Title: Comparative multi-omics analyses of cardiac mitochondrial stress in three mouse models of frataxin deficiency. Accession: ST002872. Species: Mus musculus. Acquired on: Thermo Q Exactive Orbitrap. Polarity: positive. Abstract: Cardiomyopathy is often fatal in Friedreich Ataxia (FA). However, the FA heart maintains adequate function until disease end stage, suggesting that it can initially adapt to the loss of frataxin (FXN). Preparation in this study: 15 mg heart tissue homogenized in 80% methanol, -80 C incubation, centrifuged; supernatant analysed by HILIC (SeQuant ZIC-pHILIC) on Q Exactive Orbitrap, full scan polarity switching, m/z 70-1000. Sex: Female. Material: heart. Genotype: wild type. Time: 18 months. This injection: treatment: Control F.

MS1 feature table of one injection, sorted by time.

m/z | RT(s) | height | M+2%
208.133 | 399 | 4.0e4 | -
286.151 | 399 | 3.6e4 | -
133.076 | 399 | 3.3e4 | -
250.080 | 400 | 6.8e4 | -
123.079 | 400 | 5.1e4 | -
141.102 | 400 | 3.4e4 | -
185.165 | 401 | 1.9e5 | -
148.060 | 401 | 1.3e5 | -
199.001 | 401 | 1.0e5 | -
128.953 | 401 | 1.0e5 | -
287.121 | 401 | 7.5e4 | -
372.249 | 401 | 4.6e4 | -
274.140 | 401 | 4.0e4 | -
379.994 | 401 | 3.8e4 | -
172.116 | 401 | 3.4e4 | -
129.139 | 401 | 3.4e4 | -
328.223 | 403 | 8.1e4 | -
334.081 | 403 | 5.9e4 | -
254.996 | 403 | 5.0e4 | -
140.070 | 403 | 4.6e4 | -
326.253 | 403 | 4.1e4 | -
180.066 | 403 | 4.1e4 | -
281.029 | 403 | 3.8e4 | -
762.217 | 403 | 3.2e4 | -
141.066 | 404 | 2.0e5 | -
256.097 | 404 | 1.2e5 | -
293.054 | 404 | 1.1e5 | -
244.111 | 404 | 7.0e4 | -
192.102 | 404 | 6.3e4 | -
180.102 | 404 | 6.2e4 | -
161.071 | 404 | 5.2e4 | -
284.147 | 404 | 5.1e4 | -
174.113 | 404 | 4.5e4 | -
304.008 | 404 | 3.9e4 | -
255.091 | 405 | 1.4e5 | -
305.081 | 405 | 1.3e5 | -
166.092 | 405 | 8.9e4 | -
197.136 | 405 | 4.7e4 | -
150.078 | 405 | 4.6e4 | -
297.991 | 405 | 4.6e4 | -
229.136 | 405 | 3.3e4 | -
148.076 | 405 | 3.2e4 | -
144.081 | 406 | 3.1e5 | -
118.065 | 406 | 3.0e5 | -
207.113 | 406 | 2.7e5 | -
139.018 | 406 | 2.4e5 | -
185.092 | 406 | 1.8e5 | -
286.086 | 406 | 1.8e5 | -
164.092 | 406 | 1.7e5 | -
286.036 | 406 | 1.6e5 | -
369.112 | 406 | 1.2e5 | -
190.086 | 406 | 1.1e5 | -
262.982 | 406 | 9.8e4 | -
134.129 | 406 | 6.9e4 | -
245.059 | 406 | 6.1e4 | -
330.037 | 406 | 6.0e4 | -
323.040 | 406 | 5.2e4 | -
290.106 | 406 | 3.9e4 | -
165.102 | 406 | 3.6e4 | -
186.034 | 406 | 3.5e4 | -
473.097 | 406 | 3.3e4 | -
147.168 | 406 | 3.2e4 | -
304.223 | 408 | 3.6e5 | -
210.050 | 408 | 3.2e5 | -
264.054 | 408 | 1.9e5 | -
167.083 | 408 | 6.5e4 | -
131.049 | 408 | 6.5e4 | -
227.061 | 408 | 5.0e4 | -
157.097 | 408 | 4.8e4 | -
263.031 | 408 | 4.6e4 | -
316.223 | 408 | 4.2e4 | -
163.087 | 408 | 4.1e4 | -
247.004 | 408 | 4.0e4 | -
224.088 | 408 | 3.9e4 | -
200.997 | 408 | 3.8e4 | -
352.061 | 408 | 3.4e4 | -
293.195 | 408 | 3.1e4 | -
103.054 | 409 | 1.1e5 | -
391.094 | 409 | 1.0e5 | -
410.138 | 409 | 9.7e4 | -
368.039 | 409 | 7.2e4 | -
152.141 | 409 | 6.0e4 | -
204.995 | 409 | 5.4e4 | -
534.190 | 409 | 4.3e4 | -
176.107 | 409 | 3.5e4 | -
327.063 | 410 | 1.6e5 | -
289.103 | 410 | 1.4e5 | -
98.058 | 410 | 1.2e5 | -
311.085 | 410 | 9.9e4 | -
214.091 | 410 | 6.4e4 | -
290.207 | 410 | 5.9e4 | -
207.081 | 410 | 5.7e4 | -
297.007 | 410 | 5.7e4 | -
235.154 | 410 | 4.7e4 | -
248.077 | 410 | 4.4e4 | -
149.060 | 412 | 2.0e5 | -
116.107 | 412 | 1.5e5 | -
154.050 | 412 | 8.2e4 | -
305.226 | 412 | 6.2e4 | -
148.982 | 412 | 5.8e4 | -
223.052 | 412 | 5.7e4 | -
184.073 | 412 | 5.3e4 | -
183.024 | 412 | 5.1e4 | -
118.123 | 413 | 3.4e5 | -
198.010 | 413 | 6.5e4 | -
178.123 | 414 | 3.2e5 | -
84.044 | 414 | 8.2e4 | -
206.028 | 414 | 8.0e4 | -
152.082 | 414 | 7.7e4 | -
164.071 | 415 | 7.9e4 | -
179.995 | 415 | 7.8e4 | -
167.031 | 416 | 3.3e5 | -
242.079 | 416 | 2.4e5 | -
433.273 | 416 | 1.8e5 | -
308.108 | 416 | 1.1e5 | -
100.111 | 418 | 1.7e5 | -
444.270 | 418 | 9.1e4 | -
835.451 | 418 | 8.7e4 | -
106.086 | 418 | 5.3e4 | -
85.030 | 418 | 4.3e4 | -
271.096 | 419 | 3.5e5 | -
632.335 | 419 | 2.3e5 | -
342.170 | 419 | 2.0e5 | -
293.128 | 419 | 5.9e4 | -
162.112 | 419 | 5.4e4 | -
405.128 | 419 | 4.8e4 | -
293.078 | 420 | 3.5e5 | -
255.119 | 420 | 3.1e5 | -
429.220 | 420 | 2.6e5 | -
102.091 | 420 | 2.2e5 | -
364.151 | 420 | 1.9e5 | -
208.057 | 420 | 9.9e4 | -
302.091 | 421 | 1.7e5 | -
277.101 | 421 | 1.7e5 | -
225.029 | 421 | 1.6e5 | -
418.223 | 421 | 9.7e4 | -
610.354 | 421 | 8.1e4 | -
345.187 | 421 | 5.1e4 | -
184.064 | 423 | 2.2e5 | -
176.066 | 423 | 1.8e5 | -
169.097 | 423 | 9.5e4 | -
204.090 | 424 | 2.9e5 | -
102.091 | 424 | 2.2e5 | -
193.155 | 424 | 1.3e5 | -
343.184 | 424 | 9.2e4 | -
286.113 | 424 | 9.0e4 | -
204.059 | 424 | 8.0e4 | -
182.048 | 425 | 4.5e5 | -
204.147 | 425 | 2.3e5 | -
87.100 | 425 | 1.1e5 | -
204.833 | 425 | 9.6e4 | -
84.081 | 425 | 8.8e4 | -
182.081 | 425 | 8.0e4 | -
134.106 | 425 | 6.7e4 | -
130.086 | 426 | 4.0e5 | -
118.082 | 426 | 3.0e5 | -
354.285 | 426 | 7.5e4 | -
196.004 | 426 | 5.7e4 | -
140.071 | 426 | 5.6e4 | -
96.064 | 426 | 3.3e4 | -
197.136 | 428 | 1.2e5 | -
409.085 | 428 | 7.6e4 | -
126.022 | 428 | 6.3e4 | -
181.095 | 428 | 5.7e4 | -
279.093 | 429 | 6.6e4 | -
204.995 | 429 | 5.6e4 | -
303.191 | 430 | 1.5e5 | -
346.234 | 430 | 1.4e5 | -
216.143 | 430 | 1.1e5 | -
510.166 | 430 | 6.6e4 | -
833.240 | 430 | 6.6e4 | -
178.072 | 431 | 4.4e5 | -
235.165 | 431 | 3.5e5 | -
333.100 | 431 | 2.2e5 | -
152.107 | 431 | 1.8e5 | -
264.082 | 431 | 1.4e5 | -
635.137 | 431 | 1.3e5 | -
367.056 | 431 | 1.2e5 | -
477.175 | 431 | 1.2e5 | -
427.077 | 431 | 1.1e5 | -
209.092 | 431 | 9.4e4 | -
761.219 | 431 | 9.4e4 | -
532.162 | 431 | 8.0e4 | -
150.077 | 431 | 6.5e4 | -
154.086 | 431 | 6.0e4 | -
364.245 | 431 | 5.7e4 | -
408.149 | 433 | 3.6e5 | -
202.108 | 433 | 3.0e5 | -
526.146 | 433 | 2.6e5 | -
311.127 | 433 | 2.5e5 | -
794.225 | 433 | 1.0e5 | -
340.068 | 433 | 1.0e5 | -
309.042 | 433 | 8.6e4 | -
333.109 | 433 | 7.9e4 | -
581.132 | 433 | 7.3e4 | -
184.073 | 433 | 6.6e4 | -
502.157 | 433 | 5.5e4 | -
156.066 | 433 | 5.4e4 | -
176.107 | 433 | 4.3e4 | -
372.151 | 433 | 4.2e4 | -
816.208 | 433 | 3.9e4 | -
154.072 | 433 | 3.8e4 | -
138.043 | 434 | 4.2e5 | -
299.091 | 434 | 3.7e5 | -
133.134 | 434 | 1.9e5 | -
184.097 | 434 | 1.8e5 | -
156.042 | 434 | 1.8e5 | -
118.079 | 434 | 1.5e5 | -
392.105 | 434 | 1.4e5 | -
270.085 | 434 | 1.4e5 | -
510.182 | 434 | 1.3e5 | -
575.124 | 434 | 1.3e5 | -
159.027 | 434 | 1.1e5 | -
181.064 | 434 | 1.1e5 | -
257.081 | 434 | 1.1e5 | -
118.094 | 434 | 9.9e4 | -
108.081 | 434 | 8.0e4 | -
348.070 | 434 | 7.8e4 | -
160.062 | 434 | 7.7e4 | -
499.157 | 434 | 7.1e4 | -
118.099 | 434 | 6.4e4 | -
118.071 | 434 | 6.2e4 | -
177.136 | 434 | 6.1e4 | -
194.102 | 434 | 5.8e4 | -
608.148 | 434 | 5.0e4 | -
208.154 | 434 | 4.5e4 | -
136.076 | 435 | 2.4e5 | -
365.228 | 435 | 2.0e5 | -
251.136 | 435 | 1.5e5 | -
314.145 | 435 | 1.3e5 | -
283.114 | 435 | 9.2e4 | -
255.091 | 435 | 6.4e4 | -
140.082 | 435 | 6.3e4 | -
745.255 | 435 | 5.8e4 | -
461.211 | 435 | 5.8e4 | -
119.035 | 435 | 5.6e4 | -
302.108 | 435 | 4.3e4 | -
123.079 | 435 | 3.7e4 | -
137.051 | 436 | 1.8e5 | -
136.022 | 436 | 1.0e5 | -
137.053 | 436 | 8.4e4 | -
292.067 | 436 | 7.0e4 | -
164.082 | 436 | 6.6e4 | -
619.159 | 436 | 5.9e4 | -
221.092 | 436 | 5.8e4 | -
217.107 | 436 | 4.3e4 | -
182.092 | 436 | 3.6e4 | -
408.083 | 437 | 4.5e5 | -
313.052 | 437 | 2.1e5 | -
390.162 | 437 | 1.4e5 | -
159.157 | 437 | 7.7e4 | -
172.170 | 437 | 5.8e4 | -
190.050 | 437 | 5.4e4 | -
229.170 | 437 | 4.4e4 | -
393.107 | 437 | 4.4e4 | -
324.090 | 437 | 4.3e4 | -
148.060 | 437 | 3.8e4 | -
327.140 | 439 | 2.3e5 | -
449.059 | 439 | 1.7e5 | -
189.076 | 439 | 9.5e4 | -
203.103 | 439 | 7.4e4 | -
241.228 | 439 | 5.5e4 | -
433.081 | 439 | 5.0e4 | -
376.047 | 439 | 4.7e4 | -
154.061 | 440 | 5.5e4 | -
400.183 | 440 | 5.1e4 | -
239.139 | 440 | 4.2e4 | -
332.163 | 441 | 2.0e5 | -
85.028 | 441 | 1.8e5 | -
249.147 | 442 | 3.9e5 | -
346.117 | 442 | 7.2e4 | -
235.154 | 442 | 5.5e4 | -
133.099 | 442 | 4.4e4 | -
134.106 | 442 | 4.2e4 | -
330.139 | 442 | 3.6e4 | -
128.082 | 442 | 3.5e4 | -
179.103 | 444 | 1.5e5 | -
255.118 | 444 | 1.4e5 | -
155.054 | 444 | 1.3e5 | -
122.547 | 444 | 8.4e4 | -
156.102 | 444 | 6.6e4 | -
342.170 | 444 | 5.0e4 | -
248.113 | 444 | 4.8e4 | -
211.057 | 444 | 3.9e4 | -
106.046 | 444 | 3.8e4 | -
174.124 | 444 | 3.7e4 | -
245.995 | 444 | 3.5e4 | -
248.160 | 445 | 3.7e5 | -
212.128 | 445 | 1.9e5 | -
293.079 | 445 | 1.8e5 | -
271.096 | 445 | 1.7e5 | -
132.107 | 445 | 7.9e4 | -
334.055 | 445 | 7.0e4 | -
132.097 | 445 | 6.9e4 | -
137.059 | 445 | 6.0e4 | -
309.227 | 445 | 5.4e4 | -
263.031 | 445 | 5.2e4 | -
147.113 | 445 | 4.7e4 | -
158.190 | 445 | 3.7e4 | -
161.092 | 446 | 1.4e5 | -
430.157 | 446 | 1.0e5 | -
308.279 | 446 | 4.1e4 | -
198.110 | 446 | 4.1e4 | -
183.033 | 446 | 3.2e4 | -
196.097 | 446 | 3.2e4 | -
277.100 | 447 | 8.6e4 | -
331.002 | 447 | 6.5e4 | -
212.104 | 447 | 6.2e4 | -
159.100 | 447 | 4.6e4 | -
186.034 | 447 | 4.2e4 | -
221.139 | 447 | 3.7e4 | -
141.005 | 447 | 3.3e4 | -
259.190 | 447 | 3.2e4 | -
730.166 | 447 | 3.1e4 | -
304.008 | 449 | 6.4e4 | -
177.125 | 449 | 4.5e4 | -
420.970 | 449 | 4.4e4 | -
266.123 | 449 | 4.4e4 | -
340.997 | 449 | 4.0e4 | -
379.994 | 450 | 8.7e4 | -
176.120 | 450 | 6.2e4 | -
238.987 | 450 | 5.2e4 | -
180.066 | 450 | 4.3e4 | -
83.063 | 450 | 3.5e4 | -
179.082 | 450 | 3.5e4 | -
94.065 | 450 | 3.4e4 | -
113.035 | 450 | 3.2e4 | -
82.053 | 451 | 3.3e5 | -
162.076 | 451 | 1.8e5 | -
171.077 | 451 | 8.6e4 | -
297.007 | 451 | 8.4e4 | -
254.996 | 451 | 6.0e4 | -
130.123 | 451 | 5.3e4 | -
364.017 | 451 | 4.7e4 | -
337.983 | 451 | 4.4e4 | -
200.034 | 451 | 4.4e4 | -
322.006 | 451 | 4.3e4 | -
611.185 | 451 | 4.3e4 | -
189.123 | 451 | 3.4e4 | -
222.066 | 451 | 3.1e4 | -
262.982 | 453 | 2.1e5 | -
339.018 | 453 | 1.4e5 | -
128.954 | 453 | 1.2e5 | -
247.004 | 453 | 8.3e4 | -
146.019 | 453 | 8.2e4 | -
211.996 | 453 | 7.9e4 | -
297.991 | 453 | 7.6e4 | -
207.081 | 453 | 6.2e4 | -
245.186 | 453 | 3.7e4 | -
167.118 | 453 | 3.1e4 | -
255.981 | 453 | 3.1e4 | -
179.995 | 454 | 8.2e4 | -
178.086 | 454 | 7.3e4 | -
288.032 | 454 | 6.8e4 | -
144.138 | 454 | 4.7e4 | -
338.967 | 454 | 4.3e4 | -
462.191 | 454 | 4.2e4 | -
220.971 | 454 | 4.0e4 | -
181.035 | 454 | 3.1e4 | -
196.108 | 455 | 1.6e5 | -
181.097 | 455 | 5.1e4 | -
198.209 | 455 | 4.0e4 | -
96.064 | 455 | 3.9e4 | -
202.144 | 455 | 3.5e4 | -
83.058 | 455 | 3.4e4 | -
157.108 | 456 | 4.5e4 | -
186.995 | 456 | 3.4e4 | -
174.113 | 458 | 9.1e4 | -
133.076 | 458 | 3.4e4 | -
141.066 | 459 | 2.0e5 | -
164.143 | 459 | 5.3e4 | -
154.061 | 459 | 4.2e4 | -
224.051 | 459 | 3.9e4 | -
198.010 | 459 | 3.8e4 | -
222.044 | 459 | 3.4e4 | -
275.160 | 459 | 3.1e4 | -
162.112 | 460 | 3.5e5 | -
266.031 | 460 | 1.9e5 | -
223.129 | 460 | 1.7e5 | -
250.054 | 460 | 7.7e4 | -
307.008 | 460 | 7.3e4 | -
149.019 | 460 | 6.6e4 | -
192.102 | 460 | 6.6e4 | -
164.107 | 460 | 5.8e4 | -
228.227 | 460 | 5.7e4 | -
102.034 | 460 | 5.1e4 | -
342.017 | 460 | 3.8e4 | -
290.134 | 460 | 3.5e4 | -
291.030 | 460 | 3.5e4 | -
269.107 | 460 | 3.4e4 | -
293.196 | 460 | 3.4e4 | -
252.108 | 461 | 1.8e5 | -
342.061 | 461 | 1.2e5 | -
127.087 | 461 | 8.1e4 | -
123.092 | 461 | 7.4e4 | -
160.037 | 461 | 6.0e4 | -
284.070 | 461 | 4.7e4 | -
145.134 | 461 | 4.0e4 | -
244.049 | 461 | 3.6e4 | -
207.124 | 461 | 3.2e4 | -
